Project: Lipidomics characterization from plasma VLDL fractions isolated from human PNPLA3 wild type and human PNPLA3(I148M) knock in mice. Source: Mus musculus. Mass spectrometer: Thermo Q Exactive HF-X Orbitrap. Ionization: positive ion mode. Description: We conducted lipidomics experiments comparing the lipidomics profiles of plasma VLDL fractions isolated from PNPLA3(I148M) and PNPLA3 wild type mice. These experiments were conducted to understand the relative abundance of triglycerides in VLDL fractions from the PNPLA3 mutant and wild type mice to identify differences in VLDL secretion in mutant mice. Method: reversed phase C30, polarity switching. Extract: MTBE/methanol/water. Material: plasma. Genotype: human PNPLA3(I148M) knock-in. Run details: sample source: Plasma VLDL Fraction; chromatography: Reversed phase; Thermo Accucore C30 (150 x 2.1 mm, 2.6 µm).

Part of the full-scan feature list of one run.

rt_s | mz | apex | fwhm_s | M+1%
899 | 414.2701 | 9.5e4 | 12 | -
899 | 281.2337 | 9.3e4 | 4 | -
900 | 532.5306 | 1.6e5 | 31 | -
901 | 227.2119 | 1.2e5 | 10 | -
901 | 305.1574 | 1.0e5 | 6 | -
901 | 343.0450 | 1.0e5 | 9 | -
901 | 306.0316 | 1.0e5 | 25 | -
902 | 561.5727 | 1.2e5 | 21 | -
902 | 270.1560 | 1.2e5 | 19 | -
902 | 432.2386 | 1.1e5 | 13 | -
902 | 343.2460 | 1.1e5 | 26 | -
902 | 353.2297 | 9.7e4 | 5 | -
902 | 275.2776 | 9.6e4 | 14 | -
903 | 235.1917 | 1.2e5 | 14 | -
904 | 210.1603 | 1.5e5 | 101 | -
904 | 222.1350 | 1.4e5 | 78 | -
904 | 228.1458 | 1.2e5 | 34 | -
904 | 696.6511 | 1.1e5 | 6 | -
904 | 283.0702 | 9.7e4 | 10 | -
905 | 246.1206 | 9.6e4 | 40 | -
906 | 337.1608 | 9.9e4 | 18 | -
907 | 221.1015 | 1.2e5 | 26 | -
907 | 264.1813 | 1.1e5 | 16 | -
907 | 340.3324 | 9.3e4 | 26 | -
907 | 267.1932 | 1.3e5 | 55 | -
907 | 668.6191 | 1.1e5 | 17 | -
907 | 714.6597 | 9.4e4 | 7 | -
907 | 437.1937 | 9.1e4 | 5 | -
909 | 341.2302 | 1.1e5 | 8 | -
909 | 689.6445 | 9.3e4 | 17 | -
910 | 550.5397 | 1.7e5 | 178 | -
910 | 629.5040 | 1.5e5 | 37 | -
910 | 302.3055 | 1.3e5 | 41 | -
910 | 665.6005 | 1.2e5 | 22 | -
910 | 496.3855 | 1.2e5 | 43 | -
910 | 216.1596 | 1.2e5 | 30 | -
911 | 256.1909 | 1.0e5 | 17 | -
911 | 679.6356 | 1.0e5 | 22 | -
911 | 409.3725 | 1.0e5 | 4 | -
911 | 266.1477 | 1.0e5 | 5 | -
911 | 287.1831 | 9.2e4 | 10 | -
912 | 307.2492 | 1.1e5 | 28 | -
912 | 266.2229 | 9.3e4 | 11 | -
914 | 321.2401 | 1.1e5 | 18 | -
914 | 714.6604 | 9.7e4 | 7 | -
915 | 263.1497 | 1.1e5 | 8 | -
916 | 240.1900 | 1.2e5 | 37 | -
916 | 263.1868 | 1.2e5 | 36 | -
916 | 254.1694 | 9.5e4 | 6 | -
917 | 786.6863 | 1.1e5 | 12 | -
917 | 201.1236 | 9.5e4 | 16 | -
918 | 551.2414 | 9.1e4 | 11 | -
919 | 306.0316 | 1.3e5 | 12 | -
919 | 760.5803 | 1.1e5 | 7 | -
919 | 343.0453 | 1.1e5 | 16 | -
919 | 281.1602 | 9.8e4 | 11 | -
919 | 249.1561 | 9.6e4 | 11 | -
920 | 233.1538 | 1.3e5 | 71 | -
920 | 241.0698 | 1.3e5 | 50 | -
920 | 210.0987 | 1.3e5 | 5 | -
920 | 251.2232 | 1.2e5 | 62 | -
920 | 211.1442 | 1.1e5 | 23 | -
920 | 747.5670 | 1.1e5 | 17 | -
920 | 229.1914 | 1.0e5 | 9 | -
920 | 272.1858 | 1.0e5 | 22 | -
920 | 287.1829 | 9.9e4 | 13 | -
921 | 279.1576 | 1.2e5 | 58 | -
922 | 270.1560 | 1.2e5 | 25 | -
922 | 235.1917 | 1.1e5 | 56 | -
922 | 279.1928 | 9.1e4 | 6 | -
922 | 240.1707 | 1.1e5 | 50 | -
922 | 337.1984 | 1.0e5 | 9 | -
923 | 224.9588 | 1.1e5 | 26 | -
923 | 238.1662 | 9.7e4 | 10 | -
924 | 249.1465 | 9.3e4 | 21 | -
925 | 295.2244 | 1.5e5 | 259 | -
926 | 321.2039 | 1.1e5 | 4 | -
926 | 292.0144 | 1.0e5 | 14 | -
927 | 281.2337 | 1.1e5 | 18 | -
928 | 786.6861 | 1.1e5 | 10 | -
928 | 295.1514 | 1.1e5 | 9 | -
929 | 335.2193 | 1.1e5 | 63 | -
929 | 321.2644 | 1.1e5 | 12 | -
929 | 595.5238 | 9.2e4 | 9 | -
929 | 293.2089 | 1.3e5 | 83 | -
929 | 381.1498 | 1.1e5 | 29 | -
929 | 339.0518 | 1.1e5 | 28 | -
930 | 327.2020 | 9.2e4 | 9 | -
930 | 265.1776 | 9.2e4 | 5 | -
933 | 220.9347 | 1.4e5 | 159 | -
933 | 268.1023 | 1.2e5 | 96 | -
933 | 368.3161 | 9.9e4 | 9 | -
936 | 1011.9078 | 2.4e5 | 14 | -
936 | 1033.8898 | 1.5e5 | 10 | 81
936 | 1013.9177 | 1.3e5 | 6 | -
936 | 243.0195 | 1.2e5 | 64 | -
936 | 428.3890 | 1.2e5 | 14 | -
936 | 266.1477 | 1.1e5 | 22 | -
936 | 341.2301 | 1.0e5 | 8 | -
936 | 278.1603 | 9.7e4 | 12 | -
937 | 221.1014 | 1.0e5 | 8 | -
937 | 475.4630 | 1.0e5 | 23 | -
937 | 689.6440 | 1.0e5 | 11 | -
937 | 564.5366 | 9.5e4 | 15 | -
938 | 1012.9116 | 2.0e5 | 13 | -
938 | 222.1716 | 1.0e5 | 10 | -
939 | 266.1385 | 1.0e5 | 9 | -
940 | 296.1712 | 9.6e4 | 15 | -
941 | 214.1803 | 1.5e5 | 182 | -
941 | 241.0698 | 1.3e5 | 43 | -
941 | 282.1177 | 1.2e5 | 15 | -
941 | 275.1171 | 1.2e5 | 10 | -
941 | 249.1464 | 1.2e5 | 13 | -
941 | 432.2386 | 1.1e5 | 16 | -
941 | 265.1776 | 9.4e4 | 7 | -
942 | 246.2429 | 1.2e5 | 55 | -
942 | 246.1204 | 9.7e4 | 11 | -
942 | 238.1662 | 9.6e4 | 8 | -
943 | 204.1241 | 1.3e5 | 18 | -
943 | 723.5159 | 1.2e5 | 14 | -
943 | 313.9964 | 1.1e5 | 18 | -
943 | 256.1909 | 1.0e5 | 5 | -
944 | 452.3585 | 1.3e5 | 23 | -
944 | 437.1936 | 1.2e5 | 32 | -
944 | 263.1868 | 1.2e5 | 31 | -
945 | 643.6110 | 1.7e5 | 9 | -
945 | 730.6617 | 1.5e5 | 4 | -
945 | 343.2459 | 1.0e5 | 8 | -
945 | 381.1497 | 1.0e5 | 14 | -
945 | 409.3721 | 1.0e5 | 5 | -
945 | 629.5038 | 1.0e5 | 16 | -
945 | 321.2646 | 9.9e4 | 5 | -
946 | 641.5987 | 3.6e5 | 12 | 49
946 | 621.6303 | 1.8e5 | 9 | 60
946 | 245.1364 | 1.2e5 | 46 | -
946 | 487.3613 | 1.1e5 | 11 | -
946 | 281.1598 | 1.1e5 | 5 | -
946 | 754.6179 | 1.1e5 | 11 | -
946 | 219.0861 | 9.9e4 | 8 | -
947 | 605.5990 | 1.5e5 | 93 | -
947 | 251.1255 | 1.4e5 | 129 | -
947 | 645.4988 | 1.3e5 | 14 | -
947 | 476.3075 | 1.2e5 | 9 | -
947 | 353.1934 | 1.1e5 | 10 | -
948 | 760.6306 | 1.5e5 | 4 | -
949 | 341.1120 | 1.1e5 | 10 | -
949 | 210.0987 | 1.0e5 | 19 | -
949 | 293.1971 | 9.8e4 | 11 | -
950 | 632.5830 | 1.5e5 | 10 | -
950 | 261.1964 | 1.2e5 | 12 | -
950 | 306.0316 | 1.2e5 | 20 | -
950 | 271.1766 | 1.1e5 | 40 | -
952 | 229.1048 | 1.4e5 | 93 | -
952 | 337.1382 | 1.3e5 | 45 | -
952 | 228.1170 | 1.1e5 | 118 | -
952 | 254.1694 | 1.0e5 | 7 | -
952 | 258.1563 | 1.4e5 | 57 | -
952 | 726.6102 | 1.3e5 | 12 | -
952 | 689.6446 | 1.2e5 | 19 | -
952 | 740.7016 | 1.2e5 | 6 | -
952 | 212.1759 | 9.6e4 | 17 | -
953 | 747.5244 | 1.5e5 | 32 | -
953 | 240.1532 | 1.4e5 | 247 | -
953 | 430.3646 | 1.3e5 | 19 | -
953 | 751.6336 | 1.2e5 | 5 | -
953 | 390.2980 | 1.0e5 | 8 | -
953 | 311.1450 | 1.0e5 | 21 | -
954 | 346.3334 | 3.0e5 | 7 | -
954 | 744.6737 | 1.8e5 | 91 | -
954 | 356.9096 | 1.5e5 | 67 | -
954 | 496.3853 | 1.4e5 | 45 | -
954 | 748.5215 | 1.3e5 | 5 | -
954 | 726.4629 | 1.3e5 | 11 | -
954 | 740.5795 | 1.3e5 | 21 | -
954 | 341.1572 | 1.2e5 | 34 | -
954 | 546.2858 | 1.2e5 | 14 | -
954 | 248.1870 | 1.1e5 | 19 | -
954 | 609.5342 | 1.1e5 | 4 | -
954 | 723.5173 | 1.1e5 | 11 | -
954 | 294.2281 | 1.1e5 | 12 | -
954 | 595.5241 | 9.9e4 | 7 | -
955 | 299.2583 | 2.5e5 | 6 | -
955 | 570.5476 | 2.3e5 | 6 | -
955 | 211.0928 | 1.8e5 | 273 | -
955 | 219.0860 | 1.5e5 | 75 | -
955 | 578.5711 | 1.3e5 | 76 | -
955 | 340.3325 | 1.3e5 | 44 | -
955 | 626.5145 | 1.1e5 | 4 | -
955 | 1008.8684 | 1.1e5 | 9 | -
955 | 256.1908 | 1.1e5 | 8 | -
956 | 365.1927 | 1.4e5 | 29 | -
956 | 240.1707 | 1.3e5 | 43 | -
956 | 761.6727 | 1.2e5 | 11 | -
956 | 216.1596 | 1.1e5 | 33 | -
956 | 281.1600 | 1.0e5 | 11 | -
956 | 221.1014 | 1.0e5 | 10 | -
956 | 337.1609 | 9.9e4 | 4 | -
957 | 665.5988 | 1.7e5 | 17 | -
957 | 321.2039 | 1.1e5 | 19 | -
958 | 786.6864 | 1.6e5 | 37 | -
958 | 392.2880 | 1.0e5 | 10 | -
958 | 328.2849 | 9.8e4 | 7 | -
959 | 353.2299 | 1.2e5 | 8 | -
959 | 217.1198 | 1.1e5 | 6 | -
959 | 251.2232 | 1.3e5 | 60 | -
959 | 344.0473 | 1.0e5 | 7 | -
959 | 272.1858 | 1.0e5 | 10 | -
959 | 335.2557 | 9.8e4 | 18 | -
959 | 407.3351 | 9.6e4 | 11 | -
960 | 228.1458 | 1.3e5 | 63 | -
960 | 366.1397 | 1.3e5 | 156 | -
960 | 488.5045 | 1.2e5 | 18 | -
960 | 301.1263 | 1.0e5 | 11 | -
960 | 253.1776 | 1.0e5 | 6 | -
961 | 578.6606 | 1.8e5 | 7 | -
961 | 209.1650 | 1.4e5 | 89 | -
962 | 432.2386 | 1.3e5 | 32 | -
962 | 321.2644 | 1.0e5 | 12 | -
963 | 487.3612 | 1.0e5 | 12 | -
963 | 238.1661 | 1.0e5 | 7 | -
963 | 413.3242 | 9.5e4 | 11 | -
964 | 204.1241 | 1.2e5 | 17 | -
965 | 216.1458 | 1.4e5 | 45 | -
967 | 245.1363 | 1.6e5 | 36 | -
967 | 965.9139 | 1.1e5 | 14 | -
967 | 645.4982 | 1.1e5 | 5 | -
968 | 224.9575 | 1.2e5 | 22 | -
968 | 246.2430 | 1.2e5 | 9 | -
968 | 337.1606 | 1.1e5 | 8 | -
968 | 230.1240 | 3.7e5 | 422 | -
968 | 281.1723 | 1.6e5 | 156 | -
968 | 266.1477 | 1.3e5 | 33 | -
968 | 203.1505 | 1.1e5 | 16 | -
968 | 292.0145 | 9.3e4 | 10 | -
969 | 535.5026 | 2.5e5 | 145 | -
969 | 339.2143 | 1.3e5 | 46 | -
969 | 372.2804 | 1.3e5 | 23 | -
969 | 306.0313 | 1.2e5 | 10 | -
969 | 564.5368 | 1.1e5 | 17 | -
969 | 210.0987 | 1.1e5 | 21 | -
970 | 585.4775 | 1.4e5 | 10 | -
970 | 494.4767 | 1.3e5 | 55 | -
971 | 381.1497 | 1.1e5 | 13 | -
971 | 430.3644 | 1.0e5 | 21 | -
971 | 241.1547 | 9.5e4 | 9 | -
973 | 392.2882 | 1.5e5 | 17 | -
973 | 246.1205 | 1.3e5 | 21 | -
973 | 407.3351 | 1.1e5 | 5 | -
974 | 335.2193 | 1.3e5 | 24 | -
974 | 341.1120 | 1.0e5 | 4 | -
974 | 601.4723 | 9.5e4 | 9 | -
975 | 344.0473 | 1.0e5 | 8 | -
976 | 207.1493 | 9.8e4 | 16 | -
977 | 534.5447 | 1.5e5 | 15 | -
977 | 277.2022 | 1.3e5 | 125 | -
977 | 321.2038 | 1.1e5 | 21 | -
977 | 340.3324 | 1.1e5 | 24 | -
977 | 321.2645 | 1.1e5 | 6 | -
977 | 201.1235 | 1.0e5 | 19 | -
978 | 287.1828 | 9.9e4 | 6 | -
980 | 215.1756 | 1.3e5 | 147 | -
980 | 370.3318 | 1.1e5 | 5 | -
980 | 354.2851 | 9.5e4 | 11 | -
981 | 668.6184 | 1.6e5 | 61 | -
981 | 221.1013 | 1.4e5 | 21 | -
981 | 264.1811 | 1.2e5 | 10 | -
981 | 381.3406 | 1.2e5 | 19 | -
981 | 413.3240 | 1.1e5 | 25 | -
982 | 214.0501 | 1.9e5 | 365 | -
982 | 405.1259 | 1.4e5 | 56 | -
982 | 220.9347 | 1.3e5 | 67 | -
982 | 407.3353 | 1.2e5 | 14 | -
982 | 243.0195 | 1.1e5 | 22 | -
982 | 520.3338 | 9.2e4 | 8 | -
983 | 497.4249 | 1.6e5 | 125 | -
983 | 723.5161 | 1.5e5 | 38 | -
984 | 295.2494 | 1.4e5 | 99 | -
984 | 453.3586 | 1.1e5 | 4 | -
984 | 293.1969 | 1.0e5 | 7 | -
984 | 305.0292 | 9.1e4 | 6 | -
984 | 369.3517 | 3.2e5 | 6 | -
985 | 606.5100 | 3.1e5 | 7 | -
985 | 257.1724 | 1.7e5 | 407 | -
985 | 593.5122 | 1.4e5 | 7 | -
985 | 302.3056 | 1.2e5 | 5 | -
985 | 335.2193 | 1.1e5 | 27 | -
985 | 353.2299 | 1.1e5 | 24 | -
985 | 476.3072 | 1.1e5 | 11 | -
985 | 204.1241 | 9.6e4 | 7 | -
986 | 305.1572 | 1.2e5 | 11 | -
986 | 267.1931 | 1.2e5 | 51 | -
986 | 210.1701 | 9.9e4 | 12 | -
987 | 506.4730 | 3.4e5 | 13 | 45
987 | 588.5566 | 2.7e5 | 12 | -
988 | 256.1908 | 1.3e5 | 11 | -
988 | 740.5797 | 1.2e5 | 16 | -
989 | 496.3853 | 1.5e5 | 31 | -
989 | 281.2337 | 1.4e5 | 12 | -
989 | 216.1458 | 1.2e5 | 32 | -
989 | 378.3212 | 1.1e5 | 25 | -
989 | 238.1661 | 1.1e5 | 13 | -
989 | 1072.9450 | 9.2e4 | 10 | -
990 | 393.3341 | 1.4e5 | 114 | -
990 | 278.1603 | 1.2e5 | 52 | -
990 | 240.1809 | 1.1e5 | 14 | -
990 | 235.1916 | 9.8e4 | 8 | -
990 | 207.1494 | 9.7e4 | 8 | -
990 | 368.3163 | 9.2e4 | 10 | -
991 | 541.4514 | 1.4e5 | 204 | -
991 | 216.1596 | 1.3e5 | 47 | -
991 | 266.1476 | 1.2e5 | 19 | -
991 | 726.6118 | 1.1e5 | 24 | -
992 | 259.1520 | 1.1e5 | 17 | -
992 | 263.1496 | 9.7e4 | 13 | -
993 | 437.1935 | 1.2e5 | 26 | -
993 | 271.1767 | 1.1e5 | 20 | -
993 | 229.1049 | 1.5e5 | 82 | -
993 | 211.1442 | 1.1e5 | 4 | -
993 | 272.1857 | 1.1e5 | 13 | -
994 | 261.1963 | 1.2e5 | 6 | -
995 | 610.5202 | 1.8e5 | 11 | -
995 | 341.2300 | 1.0e5 | 20 | -
995 | 337.1608 | 9.2e4 | 7 | -
996 | 270.1561 | 1.1e5 | 37 | -
996 | 476.3074 | 1.1e5 | 10 | -
997 | 241.0698 | 1.2e5 | 50 | -
997 | 987.8954 | 1.0e5 | 9 | -
998 | 716.5533 | 1.4e5 | 8 | -
998 | 546.2859 | 1.2e5 | 29 | -
998 | 228.1458 | 1.2e5 | 33 | -
998 | 321.2644 | 1.2e5 | 17 | -
998 | 282.1176 | 1.1e5 | 27 | -
998 | 344.0474 | 1.1e5 | 7 | -
998 | 645.4989 | 1.0e5 | 8 | -
998 | 261.2427 | 1.0e5 | 7 | -
998 | 283.0702 | 9.1e4 | 7 | -
999 | 333.2399 | 1.4e5 | 68 | -
999 | 209.1650 | 1.2e5 | 20 | -
999 | 761.6729 | 1.1e5 | 5 | -
999 | 360.3239 | 1.0e5 | 5 | -
999 | 256.1909 | 1.0e5 | 13 | -
999 | 264.1813 | 1.0e5 | 17 | -
1000 | 409.1986 | 1.3e5 | 17 | -
1000 | 246.1205 | 1.2e5 | 8 | -
1000 | 286.2380 | 9.5e4 | 7 | -
1000 | 432.2385 | 9.2e4 | 10 | -
1000 | 305.0293 | 1.1e5 | 16 | -
1001 | 339.2143 | 1.4e5 | 40 | -
1001 | 307.2492 | 1.3e5 | 74 | -
1002 | 221.1014 | 1.2e5 | 21 | -
1002 | 224.9573 | 1.2e5 | 47 | -
1003 | 764.6408 | 2.2e5 | 11 | -
1003 | 275.1171 | 1.3e5 | 19 | -
1003 | 437.1935 | 1.2e5 | 5 | -
1003 | 227.2119 | 1.2e5 | 60 | -
1004 | 392.2881 | 1.6e5 | 39 | -
1004 | 295.2494 | 1.3e5 | 16 | -
1004 | 230.1753 | 1.2e5 | 94 | -
1004 | 365.1928 | 1.1e5 | 28 | -
1004 | 667.6635 | 1.1e5 | 21 | -
1004 | 201.1236 | 1.0e5 | 10 | -
1004 | 409.2553 | 9.7e4 | 14 | -
1005 | 769.5959 | 1.6e5 | 11 | 70
1005 | 341.1118 | 1.2e5 | 7 | -
1005 | 381.1498 | 1.2e5 | 8 | -
1005 | 240.1811 | 1.2e5 | 4 | -
1005 | 487.3615 | 9.3e4 | 12 | -
1006 | 578.5711 | 1.6e5 | 119 | -
1006 | 207.1494 | 1.4e5 | 24 | -
1006 | 240.1901 | 1.4e5 | 57 | -
1006 | 321.2401 | 1.0e5 | 12 | -
1008 | 452.3585 | 1.5e5 | 79 | -
1008 | 770.6899 | 1.3e5 | 9 | -
1008 | 409.3721 | 1.1e5 | 14 | -
1008 | 245.1363 | 1.3e5 | 25 | -
1008 | 261.1962 | 1.2e5 | 8 | -
1008 | 341.1572 | 1.1e5 | 36 | -
1008 | 354.2853 | 1.1e5 | 14 | -
1008 | 601.4729 | 9.8e4 | 7 | -
1008 | 254.1694 | 9.8e4 | 8 | -
1009 | 541.4515 | 1.5e5 | 19 | -
1009 | 327.2020 | 1.3e5 | 4 | -
1009 | 264.1813 | 9.8e4 | 11 | -
1010 | 279.1576 | 1.1e5 | 25 | -
1011 | 496.3852 | 1.3e5 | 26 | -
1011 | 272.1857 | 1.3e5 | 25 | -
1011 | 228.1171 | 1.2e5 | 7 | -
1011 | 266.1477 | 1.1e5 | 11 | -
1011 | 263.1494 | 1.0e5 | 4 | -
1012 | 665.6004 | 1.5e5 | 35 | -
1012 | 209.1650 | 1.3e5 | 55 | -
1012 | 248.1870 | 1.1e5 | 30 | -
1013 | 255.1451 | 1.6e5 | 172 | -
1013 | 302.3055 | 1.1e5 | 9 | -
1014 | 437.1936 | 1.4e5 | 31 | -
1014 | 246.1205 | 1.3e5 | 14 | -
1014 | 311.1450 | 1.1e5 | 17 | -
1015 | 258.1563 | 1.3e5 | 39 | -
1015 | 306.0315 | 1.2e5 | 10 | -
1015 | 432.2388 | 9.7e4 | 7 | -
